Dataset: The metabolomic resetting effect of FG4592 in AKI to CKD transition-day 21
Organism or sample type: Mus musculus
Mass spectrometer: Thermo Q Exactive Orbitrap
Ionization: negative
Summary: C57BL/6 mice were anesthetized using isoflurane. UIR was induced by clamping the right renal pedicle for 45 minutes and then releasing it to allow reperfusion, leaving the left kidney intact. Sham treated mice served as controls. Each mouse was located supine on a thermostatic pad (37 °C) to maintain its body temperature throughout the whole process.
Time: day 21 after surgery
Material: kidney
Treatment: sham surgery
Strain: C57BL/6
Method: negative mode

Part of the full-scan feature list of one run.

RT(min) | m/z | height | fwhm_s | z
10.57 | 109.028 | 3.6e4 | 92 | -
10.57 | 144.915 | 3.4e4 | 17 | -
10.57 | 327.077 | 3.3e4 | 3 | -
10.58 | 134.046 | 8.6e5 | 30 | -
10.58 | 87.007 | 4.6e5 | 32 | -
10.58 | 329.234 | 1.6e5 | 24 | -
10.58 | 367.217 | 6.8e4 | 4 | -
10.58 | 416.212 | 5.6e4 | 4 | -
10.58 | 160.061 | 5.6e4 | 176 | -
10.58 | 327.967 | 3.9e4 | 13 | -
10.58 | 466.285 | 3.9e4 | 4 | -
10.58 | 362.202 | 3.5e4 | 3 | -
10.58 | 152.046 | 3.1e4 | 12 | -
10.59 | 294.064 | 4.2e5 | 8 | 1
10.59 | 365.176 | 1.4e5 | 4 | -
10.59 | 295.130 | 6.8e4 | 7 | -
10.59 | 345.061 | 5.7e4 | 6 | -
10.59 | 582.755 | 3.9e4 | 7 | -
10.61 | 131.034 | 2.8e5 | 160 | -
10.61 | 148.060 | 1.4e5 | 238 | -
10.61 | 369.196 | 1.1e5 | 6 | -
10.61 | 173.828 | 4.6e4 | 10 | -
10.61 | 134.024 | 4.0e4 | 12 | -
10.61 | 157.013 | 4.0e4 | 21 | -
10.61 | 215.876 | 3.9e4 | 6 | -
10.64 | 383.212 | 7.5e5 | 6 | 1
10.64 | 199.805 | 7.0e5 | 6 | -
10.64 | 210.085 | 5.2e5 | 6 | -
10.64 | 497.139 | 4.7e5 | 7 | 1
10.64 | 277.073 | 4.1e5 | 7 | 1
10.64 | 257.820 | 4.0e5 | 6 | -
10.64 | 255.823 | 3.9e5 | 6 | -
10.64 | 383.052 | 2.5e5 | 7 | 1
10.64 | 216.854 | 2.3e5 | 6 | -
10.64 | 239.096 | 1.8e5 | 5 | -
10.64 | 155.865 | 1.7e5 | 7 | -
10.64 | 96.958 | 1.6e5 | 7 | -
10.64 | 171.831 | 1.5e5 | 7 | -
10.64 | 267.045 | 1.3e5 | 7 | -
10.64 | 484.187 | 1.3e5 | 6 | -
10.64 | 316.891 | 7.6e4 | 11 | -
10.64 | 611.225 | 7.1e4 | 6 | -
10.64 | 93.008 | 6.9e4 | 38 | -
10.64 | 110.006 | 6.4e4 | 33 | -
10.64 | 170.045 | 6.0e4 | 259 | -
10.64 | 323.066 | 5.7e4 | 6 | -
10.64 | 238.913 | 4.9e4 | 25 | -
10.66 | 153.868 | 2.2e5 | 8 | -
10.66 | 438.254 | 1.6e5 | 9 | 1
10.66 | 315.030 | 5.9e4 | 7 | -
10.66 | 212.999 | 5.8e4 | 38 | -
10.66 | 551.203 | 5.6e4 | 6 | -
10.66 | 269.042 | 4.9e4 | 7 | -
10.66 | 515.190 | 4.4e4 | 6 | -
10.66 | 211.134 | 4.3e4 | 28 | -
10.66 | 430.977 | 3.9e4 | 13 | -
10.66 | 185.118 | 3.4e4 | 18 | -
10.68 | 142.050 | 4.1e5 | 8 | -
10.68 | 398.231 | 3.9e5 | 11 | -
10.68 | 598.248 | 3.6e5 | 5 | 2
10.68 | 606.246 | 1.6e5 | 8 | 2
10.68 | 573.236 | 1.5e5 | 6 | -
10.68 | 230.122 | 1.0e5 | 6 | -
10.68 | 138.889 | 6.5e4 | 29 | -
10.68 | 117.074 | 5.6e4 | 19 | -
10.68 | 181.061 | 3.9e4 | 38 | -
10.69 | 336.186 | 9.9e4 | 3 | -
10.69 | 309.993 | 7.8e4 | 26 | -
10.69 | 159.102 | 5.7e4 | 13 | -
10.69 | 186.077 | 4.3e4 | 32 | -
10.69 | 283.265 | 4.2e4 | 63 | -
10.69 | 366.196 | 4.0e4 | 3 | -
10.69 | 92.672 | 3.4e4 | 6 | -
10.69 | 229.145 | 3.1e4 | 4 | -
10.70 | 116.034 | 3.0e5 | 124 | -
10.70 | 191.056 | 6.4e4 | 38 | -
10.71 | 88.039 | 3.2e5 | 187 | -
10.71 | 251.096 | 2.1e5 | 5 | 1
10.71 | 339.185 | 9.2e4 | 5 | -
10.71 | 215.033 | 5.8e4 | 9 | -
10.71 | 285.135 | 4.3e4 | 3 | -
10.71 | 162.055 | 4.2e4 | 20 | -
10.71 | 202.965 | 4.0e4 | 53 | -
10.71 | 201.906 | 3.7e4 | 10 | -
10.71 | 169.086 | 3.5e4 | 26 | -
10.71 | 371.007 | 3.1e4 | 9 | -
10.72 | 221.086 | 3.0e5 | 7 | 1
10.72 | 275.097 | 1.2e5 | 6 | -
10.72 | 354.204 | 5.7e4 | 4 | -
10.72 | 178.087 | 4.0e4 | 10 | -
10.72 | 150.049 | 3.8e4 | 110 | -
10.73 | 118.898 | 1.1e5 | 33 | -
10.73 | 591.240 | 6.7e4 | 3 | 2
10.73 | 123.019 | 4.5e4 | 16 | -
10.73 | 189.041 | 4.5e4 | 13 | -
10.73 | 165.066 | 3.9e4 | 15 | -
10.75 | 116.070 | 8.6e5 | 13 | -
10.75 | 383.128 | 4.7e5 | 4 | 1
10.75 | 136.998 | 3.5e5 | 89 | -
10.75 | 410.147 | 2.2e5 | 4 | 1
10.75 | 347.151 | 1.3e5 | 3 | -
10.75 | 447.076 | 9.5e4 | 3 | -
10.75 | 311.144 | 6.3e4 | 4 | -
10.75 | 315.161 | 5.7e4 | 14 | -
10.75 | 259.192 | 5.3e4 | 10 | -
10.75 | 129.975 | 4.0e4 | 8 | -
10.75 | 235.954 | 4.0e4 | 11 | -
10.75 | 134.899 | 3.4e4 | 4 | -
10.75 | 147.019 | 3.3e4 | 13 | -
10.76 | 146.965 | 2.4e5 | 12 | -
10.76 | 115.002 | 7.9e4 | 38 | -
10.76 | 85.998 | 5.3e4 | 53 | -
10.76 | 116.920 | 4.7e4 | 15 | -
10.76 | 330.238 | 3.1e4 | 24 | -
10.77 | 371.208 | 3.2e5 | 4 | 1
10.77 | 395.212 | 3.0e5 | 5 | 1
10.77 | 121.998 | 2.3e5 | 131 | -
10.77 | 150.889 | 1.5e5 | 35 | -
10.77 | 133.998 | 5.8e4 | 24 | -
10.77 | 167.931 | 4.7e4 | 10 | -
10.77 | 301.074 | 4.3e4 | 4 | -
10.77 | 313.099 | 4.1e4 | 11 | -
10.77 | 169.015 | 4.1e4 | 7 | -
10.77 | 257.176 | 3.8e4 | 9 | -
10.77 | 325.203 | 3.7e4 | 22 | -
10.77 | 109.933 | 3.7e4 | 15 | -
10.77 | 184.097 | 3.4e4 | 13 | -
10.77 | 208.098 | 3.3e4 | 12 | -
10.79 | 318.064 | 9.8e4 | 4 | -
10.79 | 121.003 | 8.8e4 | 36 | -
10.79 | 597.240 | 6.1e4 | 4 | -
10.79 | 521.139 | 4.5e4 | 4 | -
10.79 | 165.030 | 4.1e4 | 12 | -
10.79 | 310.990 | 3.8e4 | 10 | -
10.79 | 120.895 | 3.7e4 | 7 | -
10.79 | 122.032 | 3.5e4 | 33 | -
10.79 | 178.025 | 3.3e4 | 45 | -
10.80 | 308.993 | 3.8e5 | 13 | -
10.80 | 126.018 | 2.2e5 | 165 | -
10.80 | 137.891 | 1.8e5 | 36 | -
10.80 | 348.186 | 1.4e5 | 7 | -
10.80 | 161.913 | 7.9e4 | 16 | -
10.80 | 269.213 | 4.8e4 | 59 | -
10.80 | 223.046 | 3.3e4 | 13 | -
10.80 | 341.074 | 3.1e4 | 15 | -
10.80 | 156.029 | 3.1e4 | 13 | -
10.81 | 135.894 | 7.2e5 | 32 | -
10.81 | 142.923 | 1.8e5 | 29 | -
10.81 | 221.081 | 6.3e4 | 8 | -
10.81 | 146.907 | 4.4e4 | 33 | -
10.81 | 138.030 | 4.3e4 | 13 | -
10.81 | 115.943 | 3.7e4 | 27 | -
10.83 | 112.984 | 8.6e5 | 14 | -
10.83 | 468.265 | 6.6e5 | 5 | 1
10.83 | 132.899 | 2.7e5 | 38 | -
10.83 | 444.244 | 9.8e4 | 5 | -
10.83 | 195.051 | 8.0e4 | 15 | -
10.83 | 422.221 | 7.7e4 | 4 | -
10.83 | 102.955 | 7.7e4 | 5 | -
10.83 | 136.862 | 6.0e4 | 10 | -
10.83 | 161.035 | 5.7e4 | 45 | -
10.83 | 152.886 | 5.5e4 | 16 | -
10.83 | 299.099 | 5.1e4 | 145 | -
10.83 | 141.066 | 5.0e4 | 16 | -
10.83 | 227.067 | 4.1e4 | 5 | -
10.83 | 84.950 | 3.9e4 | 13 | -
10.83 | 294.954 | 3.9e4 | 7 | -
10.86 | 375.182 | 5.8e5 | 6 | -
10.86 | 148.043 | 3.7e5 | 22 | -
10.86 | 452.269 | 3.5e5 | 6 | -
10.86 | 167.836 | 3.0e5 | 8 | -
10.86 | 169.833 | 2.8e5 | 9 | -
10.86 | 171.831 | 1.5e5 | 8 | -
10.86 | 450.254 | 1.3e5 | 17 | -
10.86 | 134.864 | 1.2e5 | 9 | -
10.86 | 199.805 | 1.2e5 | 8 | -
10.86 | 421.227 | 9.2e4 | 7 | -
10.86 | 241.145 | 5.1e4 | 11 | -
10.86 | 152.071 | 3.9e4 | 15 | -
10.88 | 221.085 | 8.6e5 | 6 | -
10.88 | 464.270 | 5.5e5 | 13 | 1
10.88 | 144.065 | 3.0e5 | 444 | -
10.88 | 145.050 | 1.6e5 | 111 | -
10.88 | 462.254 | 1.2e5 | 10 | -
10.88 | 118.040 | 6.7e4 | 89 | -
10.88 | 112.039 | 4.9e4 | 21 | -
10.88 | 99.044 | 3.5e4 | 10 | -
10.88 | 118.964 | 3.4e4 | 15 | -
10.91 | 323.022 | 3.2e5 | 10 | -
10.91 | 274.094 | 2.0e5 | 10 | -
10.91 | 434.259 | 2.0e5 | 16 | -
10.91 | 350.041 | 1.6e5 | 16 | -
10.91 | 196.903 | 1.3e5 | 42 | -
10.91 | 351.218 | 1.2e5 | 9 | -
10.91 | 325.019 | 1.2e5 | 19 | -
10.91 | 139.928 | 9.9e4 | 49 | -
10.91 | 310.136 | 7.9e4 | 15 | -
10.91 | 213.879 | 7.2e4 | 6 | -
10.91 | 404.213 | 6.0e4 | 8 | -
10.91 | 141.018 | 6.0e4 | 42 | -
10.91 | 367.217 | 5.8e4 | 12 | -
10.91 | 223.082 | 5.6e4 | 15 | -
10.91 | 245.044 | 5.5e4 | 5 | -
10.91 | 337.090 | 5.3e4 | 8 | -
10.91 | 416.213 | 4.4e4 | 8 | -
10.91 | 154.946 | 3.9e4 | 15 | -
10.91 | 464.127 | 3.4e4 | 10 | -
10.91 | 124.998 | 3.3e4 | 26 | -
10.93 | 216.854 | 4.0e5 | 7 | -
10.93 | 251.096 | 2.9e5 | 9 | -
10.93 | 438.254 | 2.6e5 | 7 | -
10.93 | 430.227 | 1.5e5 | 8 | -
10.93 | 213.149 | 1.2e5 | 15 | -
10.93 | 218.103 | 1.2e5 | 34 | -
10.93 | 436.238 | 1.1e5 | 9 | -
10.93 | 424.238 | 9.3e4 | 4 | -
10.93 | 309.172 | 5.2e4 | 7 | -
10.93 | 255.233 | 4.5e4 | 19 | -
10.96 | 336.186 | 7.3e5 | 4 | 1
10.96 | 348.186 | 1.9e5 | 9 | -
10.96 | 378.196 | 4.0e4 | 15 | -
10.96 | 196.894 | 3.9e4 | 8 | -
10.97 | 149.564 | 5.3e5 | 6 | -
10.97 | 558.265 | 1.6e5 | 8 | -
10.97 | 444.244 | 8.5e4 | 11 | -
10.97 | 377.201 | 4.1e4 | 12 | -
10.98 | 406.228 | 8.6e5 | 12 | 1
10.98 | 392.212 | 4.8e5 | 6 | 1
10.98 | 92.673 | 4.1e5 | 7 | -
10.98 | 149.689 | 3.5e5 | 6 | -
10.98 | 137.034 | 2.6e5 | 463 | -
10.98 | 432.244 | 2.2e5 | 6 | -
10.98 | 127.014 | 1.7e5 | 444 | -
10.98 | 483.137 | 1.5e5 | 6 | -
10.98 | 372.186 | 1.4e5 | 5 | -
10.98 | 149.814 | 1.3e5 | 4 | -
10.98 | 436.274 | 1.2e5 | 10 | -
10.98 | 225.067 | 4.4e4 | 12 | -
10.98 | 423.243 | 4.3e4 | 18 | -
11.01 | 466.285 | 6.5e5 | 9 | 1
11.01 | 425.223 | 3.9e5 | 6 | -
11.01 | 395.212 | 3.1e5 | 10 | 1
11.01 | 452.270 | 2.9e5 | 8 | -
11.01 | 208.934 | 2.1e5 | 18 | -
11.01 | 380.212 | 1.9e5 | 7 | -
11.01 | 422.260 | 1.9e5 | 7 | -
11.01 | 448.276 | 1.8e5 | 7 | -
11.01 | 453.127 | 1.4e5 | 6 | -
11.01 | 119.034 | 1.3e5 | 311 | -
11.01 | 460.239 | 1.2e5 | 15 | -
11.01 | 409.227 | 1.1e5 | 15 | -
11.01 | 210.931 | 8.0e4 | 18 | -
11.01 | 217.854 | 7.6e4 | 10 | -
11.01 | 285.208 | 3.5e4 | 20 | -
11.03 | 613.253 | 6.0e5 | 6 | -
11.03 | 272.884 | 3.5e5 | 37 | -
11.03 | 273.884 | 7.4e4 | 4 | -
11.03 | 162.048 | 6.3e4 | 22 | -
11.03 | 88.003 | 5.3e4 | 35 | -
11.03 | 439.238 | 5.0e4 | 8 | -
11.03 | 296.138 | 4.9e4 | 7 | -
11.03 | 275.097 | 3.2e4 | 8 | -
11.03 | 154.946 | 3.1e4 | 7 | -
11.05 | 394.228 | 2.4e5 | 9 | 1
11.05 | 321.208 | 1.6e5 | 9 | 1
11.05 | 404.212 | 1.2e5 | 5 | -
11.05 | 374.201 | 6.2e4 | 11 | -
11.05 | 173.045 | 5.3e4 | 56 | -
11.05 | 299.099 | 4.8e4 | 15 | -
11.07 | 136.998 | 3.6e5 | 9 | -
11.07 | 416.213 | 2.4e5 | 7 | 1
11.07 | 110.006 | 6.9e4 | 36 | -
11.07 | 425.259 | 6.6e4 | 10 | -
11.07 | 175.024 | 5.6e4 | 22 | -
11.07 | 186.077 | 4.3e4 | 25 | -
11.07 | 289.069 | 4.2e4 | 15 | -
11.09 | 572.257 | 1.1e5 | 3 | -
11.09 | 287.133 | 7.3e4 | 5 | -
11.09 | 207.102 | 7.0e4 | 6 | -
11.09 | 130.982 | 5.9e4 | 24 | -
11.09 | 179.034 | 4.0e4 | 8 | -
11.09 | 310.638 | 3.2e4 | 10 | -
11.12 | 135.894 | 6.9e5 | 8 | -
11.12 | 135.970 | 4.0e5 | 39 | -
11.12 | 201.124 | 5.8e4 | 39 | -
11.12 | 348.186 | 5.6e4 | 7 | -
11.12 | 196.910 | 4.8e4 | 31 | -
11.12 | 508.296 | 3.7e4 | 4 | -
11.12 | 302.089 | 3.6e4 | 3 | -
11.13 | 627.251 | 5.0e5 | 4 | 2
11.13 | 177.902 | 1.0e5 | 27 | -
11.13 | 303.146 | 9.8e4 | 6 | -
11.13 | 160.061 | 5.7e4 | 65 | -
11.13 | 113.925 | 3.0e4 | 6 | -
11.14 | 418.228 | 2.4e5 | 5 | 1
11.14 | 151.014 | 9.1e4 | 36 | -
11.14 | 152.045 | 3.7e4 | 26 | -
11.14 | 129.975 | 3.6e4 | 9 | -
11.14 | 235.954 | 3.3e4 | 6 | -
11.15 | 142.923 | 2.0e5 | 16 | -
11.15 | 451.200 | 6.1e4 | 6 | -
11.15 | 182.045 | 5.6e4 | 25 | -
11.15 | 160.975 | 4.5e4 | 16 | -
11.15 | 120.895 | 4.1e4 | 20 | -
11.15 | 169.015 | 3.7e4 | 15 | -
11.15 | 138.027 | 3.6e4 | 21 | -
11.15 | 371.007 | 3.2e4 | 6 | -
11.16 | 142.050 | 4.5e5 | 30 | 1
11.16 | 201.906 | 4.2e4 | 12 | -
11.16 | 123.019 | 4.2e4 | 11 | -
11.17 | 115.919 | 4.5e5 | 14 | -
11.17 | 116.034 | 3.0e5 | 78 | -
11.17 | 143.915 | 1.7e5 | 28 | -
11.17 | 104.042 | 1.2e5 | 41 | -
11.17 | 85.998 | 6.6e4 | 32 | -
11.17 | 215.033 | 6.1e4 | 21 | -
11.17 | 119.946 | 4.7e4 | 18 | -
11.17 | 132.011 | 4.6e4 | 40 | -
11.17 | 185.962 | 4.3e4 | 22 | -
11.17 | 210.077 | 3.6e4 | 12 | -
11.17 | 226.966 | 3.4e4 | 9 | -
11.19 | 271.062 | 8.8e4 | 3 | -
11.19 | 227.129 | 7.5e4 | 41 | -
11.19 | 157.050 | 4.4e4 | 33 | -
11.19 | 85.028 | 4.4e4 | 12 | -
11.19 | 159.978 | 4.0e4 | 19 | -
11.19 | 311.224 | 3.2e4 | 24 | -
11.19 | 192.038 | 3.1e4 | 21 | -
11.20 | 142.050 | 4.5e5 | 7 | 1
11.20 | 146.965 | 2.0e5 | 20 | -
11.20 | 140.985 | 1.3e5 | 316 | -
11.20 | 330.139 | 8.3e4 | 4 | -
11.20 | 397.208 | 6.1e4 | 8 | -
11.20 | 401.195 | 6.0e4 | 8 | -
11.20 | 146.907 | 5.3e4 | 22 | -
11.20 | 96.968 | 4.6e4 | 30 | -
11.20 | 165.030 | 4.6e4 | 22 | -
11.20 | 147.019 | 4.1e4 | 17 | -
11.20 | 176.011 | 3.1e4 | 6 | -
11.20 | 180.029 | 3.0e4 | 13 | -
11.21 | 112.984 | 8.2e5 | 33 | 1
11.21 | 381.196 | 1.5e5 | 10 | -
11.21 | 98.023 | 8.0e4 | 87 | -
11.21 | 295.130 | 7.7e4 | 4 | -
11.21 | 315.197 | 5.7e4 | 8 | -
11.23 | 309.171 | 1.0e5 | 20 | -
11.23 | 371.182 | 7.2e4 | 8 | -
11.23 | 221.154 | 6.3e4 | 8 | -
11.23 | 370.188 | 5.8e4 | 8 | -
11.23 | 150.000 | 4.3e4 | 36 | -
11.23 | 436.238 | 3.7e4 | 4 | -
11.24 | 379.217 | 3.8e5 | 5 | 1
11.24 | 165.040 | 3.1e5 | 28 | -
11.24 | 433.133 | 2.3e5 | 8 | 1
11.24 | 311.144 | 1.6e5 | 9 | 2
11.24 | 309.993 | 1.4e5 | 17 | -
11.24 | 278.141 | 1.1e5 | 4 | -
11.24 | 386.971 | 6.6e4 | 8 | -
11.24 | 329.153 | 5.4e4 | 8 | -
11.24 | 393.102 | 4.5e4 | 7 | -
11.24 | 334.996 | 3.7e4 | 16 | -
11.24 | 126.928 | 3.6e4 | 8 | -
11.24 | 303.084 | 3.1e4 | 12 | -
11.25 | 308.993 | 5.9e5 | 18 | -
11.25 | 162.055 | 2.3e5 | 5 | -
11.25 | 346.170 | 1.3e5 | 5 | -
11.25 | 310.990 | 5.4e4 | 16 | -
11.25 | 437.109 | 5.2e4 | 20 | -
11.25 | 160.935 | 4.3e4 | 13 | -
11.25 | 335.187 | 4.2e4 | 10 | -
11.25 | 182.093 | 3.9e4 | 12 | -
11.25 | 377.220 | 3.4e4 | 7 | -
11.27 | 135.894 | 7.8e5 | 11 | -
11.27 | 115.919 | 4.8e5 | 6 | -
11.27 | 450.291 | 2.9e5 | 5 | 1
11.27 | 369.185 | 2.5e5 | 9 | -
11.27 | 396.204 | 2.5e5 | 9 | -
11.27 | 590.251 | 1.3e5 | 5 | 2
11.27 | 320.032 | 9.4e4 | 4 | -
11.27 | 438.254 | 9.0e4 | 5 | -
11.27 | 184.061 | 7.4e4 | 30 | -
11.27 | 557.317 | 6.0e4 | 5 | -
11.27 | 94.979 | 5.1e4 | 19 | -
11.27 | 170.081 | 4.0e4 | 21 | -
11.27 | 206.082 | 3.8e4 | 15 | -
11.27 | 125.042 | 3.5e4 | 15 | -
11.27 | 189.041 | 3.3e4 | 20 | -
11.29 | 209.067 | 7.2e5 | 33 | -
11.29 | 256.072 | 4.5e5 | 28 | 1
11.29 | 448.275 | 2.6e5 | 6 | 1
11.29 | 287.133 | 1.2e5 | 6 | -
11.29 | 236.105 | 1.2e5 | 10 | -
11.29 | 394.228 | 1.0e5 | 8 | -
11.29 | 409.227 | 9.1e4 | 7 | -
11.29 | 356.172 | 6.2e4 | 10 | -
11.29 | 366.196 | 5.1e4 | 3 | -
11.29 | 321.030 | 4.0e4 | 4 | -
11.29 | 172.061 | 3.9e4 | 36 | -
11.29 | 313.115 | 3.7e4 | 5 | -
11.29 | 309.208 | 3.5e4 | 22 | -
